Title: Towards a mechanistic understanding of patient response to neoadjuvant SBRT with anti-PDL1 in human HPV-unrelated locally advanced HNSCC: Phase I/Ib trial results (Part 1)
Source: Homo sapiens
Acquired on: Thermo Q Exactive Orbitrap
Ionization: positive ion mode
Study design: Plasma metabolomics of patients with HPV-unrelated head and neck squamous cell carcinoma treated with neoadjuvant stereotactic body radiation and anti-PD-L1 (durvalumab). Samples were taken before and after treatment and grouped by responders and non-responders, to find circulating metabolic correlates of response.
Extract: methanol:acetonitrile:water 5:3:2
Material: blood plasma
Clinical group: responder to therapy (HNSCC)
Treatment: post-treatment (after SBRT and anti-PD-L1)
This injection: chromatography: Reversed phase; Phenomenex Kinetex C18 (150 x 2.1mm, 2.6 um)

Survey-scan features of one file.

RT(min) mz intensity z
1.84 554.175 4.8e5 1
1.84 104.107 4.2e5 -
1.84 167.013 3.7e5 -
1.84 272.200 5.5e6 1
1.84 128.107 3.8e6 1
1.84 310.201 7.2e5 -
1.84 177.091 5.6e5 -
1.84 325.171 4.1e5 -
1.84 69.071 3.9e5 -
1.85 328.084 3.6e5 -
1.85 215.128 1.4e8 1
1.85 233.138 1.3e8 1
1.85 255.120 5.2e7 1
1.85 129.055 2.3e7 1
1.85 250.165 2.0e7 1
1.85 147.065 1.6e7 1
1.85 111.044 9.3e6 1
1.85 101.060 7.5e6 1
1.85 197.117 6.7e6 1
1.85 278.196 3.3e6 1
1.85 256.154 3.3e6 1
1.85 487.251 2.8e6 1
1.85 83.050 2.3e6 1
1.85 271.094 2.0e6 1
1.85 105.091 1.1e6 -
1.85 69.071 9.8e5 -
1.85 179.106 8.5e5 -
1.85 153.091 7.4e5 1
1.85 288.217 6.0e5 1
1.85 509.233 5.5e5 -
1.85 288.195 5.1e5 -
1.85 87.081 4.9e5 -
1.85 252.112 4.9e5 -
1.85 142.086 4.9e5 -
1.85 177.073 4.4e5 -
1.85 239.146 4.1e5 -
1.85 503.216 3.7e5 -
1.85 628.194 3.6e5 -
1.86 519.188 6.3e5 -
1.86 523.359 3.7e5 -
